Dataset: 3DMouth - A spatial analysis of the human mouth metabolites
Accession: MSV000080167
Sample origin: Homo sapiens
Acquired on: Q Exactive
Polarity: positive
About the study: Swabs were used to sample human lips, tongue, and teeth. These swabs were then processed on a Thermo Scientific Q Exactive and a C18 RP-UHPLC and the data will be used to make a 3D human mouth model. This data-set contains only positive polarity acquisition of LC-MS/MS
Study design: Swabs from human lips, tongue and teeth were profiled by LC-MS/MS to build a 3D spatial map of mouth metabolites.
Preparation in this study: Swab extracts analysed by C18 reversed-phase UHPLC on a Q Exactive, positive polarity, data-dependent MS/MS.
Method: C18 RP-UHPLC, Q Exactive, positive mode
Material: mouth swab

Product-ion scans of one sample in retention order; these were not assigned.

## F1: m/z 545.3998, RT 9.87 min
(85.0774) 2
(112.0872) 4
(114.1040) 2
(116.1450) 2
(200.2119) 3
(200.2372) 100
(201.2406) 17
(270.3148) 15
(271.3237) 2

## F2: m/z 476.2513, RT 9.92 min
(85.0773) 4
(98.9848) 6
(111.0448) 3
(116.1449) 1
(130.1602) 3
(155.0702) 22
(173.0832) 6
(200.2372) 100
(201.2405) 25
(217.1110) 6
(389.1862) 2
(433.2071) 17
(434.2175) 4

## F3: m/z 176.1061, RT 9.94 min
(82.0531) 34
(93.0452) 10
(94.0531) 15
(95.0609) 27
(108.0685) 9
(122.0715) 9
(134.0713) 55
(135.0670) 14
(135.0792) 100
(136.0743) 10
(136.0865) 21
(137.0822) 9
(161.0821) 11
(176.1058) 61

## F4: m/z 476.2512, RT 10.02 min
(85.0772) 1
(111.0453) 1
(116.1444) 2
(130.1591) 5
(155.0724) 19
(156.0748) 1
(173.0835) 4
(200.2109) 4
(200.2372) 100
(201.2408) 22
(217.1109) 4
(389.1842) 3
(433.2065) 16
(434.2195) 3

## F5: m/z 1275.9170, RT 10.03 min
(89.0608) 7
(95.0170) 7
(103.0757) 100
(104.0794) 4
(133.0874) 8
(147.1034) 17
(212.8673) 4
(235.0292) 4
(274.7333) 3
(299.0661) 6
(582.5257) 4
(1031.1298) 5
(1275.9243) 76

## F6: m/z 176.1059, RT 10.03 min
(82.0531) 38
(93.0452) 12
(94.0530) 18
(95.0608) 29
(108.0685) 10
(122.0715) 10
(134.0713) 63
(135.0669) 18
(135.0791) 100
(136.0743) 13
(136.0865) 24
(137.0822) 10
(161.0820) 13
(176.1058) 64

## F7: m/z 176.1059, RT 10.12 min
(82.0531) 33
(93.0452) 11
(94.0530) 16
(95.0609) 29
(108.0686) 9
(110.0716) 8
(134.0713) 59
(135.0668) 17
(135.0791) 100
(136.0742) 12
(136.0864) 23
(137.0820) 10
(161.0820) 12
(176.1056) 59

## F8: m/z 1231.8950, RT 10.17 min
(87.0452) 4
(89.0609) 14
(91.0587) 4
(95.0172) 8
(103.0757) 97
(104.0800) 5
(124.0788) 4
(147.1034) 17
(224.9440) 4
(315.9869) 3
(541.2839) 5
(1231.9006) 100

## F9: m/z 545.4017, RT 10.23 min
(85.0774) 2
(112.0884) 2
(114.1040) 2
(116.1449) 3
(200.2372) 100
(201.2406) 17
(270.3153) 16
(271.3238) 3

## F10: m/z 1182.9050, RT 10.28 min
(81.0712) 4
(83.0869) 4
(89.0612) 5
(95.0168) 1
(95.0870) 4
(103.0758) 20
(133.0875) 3
(147.1021) 5
(309.2460) 4
(309.2785) 74
(310.2816) 14
(311.2602) 5
(311.2941) 100
(312.2972) 18

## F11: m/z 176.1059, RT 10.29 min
(82.0531) 32
(93.0452) 11
(94.0531) 16
(95.0608) 27
(108.0686) 9
(122.0714) 9
(134.0713) 61
(135.0669) 16
(135.0791) 100
(136.0744) 14
(136.0865) 22
(137.0823) 11
(161.0819) 11
(176.1058) 60

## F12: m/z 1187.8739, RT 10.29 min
(89.0606) 9
(95.0171) 3
(103.0757) 90
(133.0871) 3
(147.0483) 3
(147.1033) 16
(149.0705) 3
(166.0272) 3
(253.0012) 3
(285.0135) 3
(542.8373) 3
(1065.0526) 3
(1148.4585) 3
(1187.8702) 100
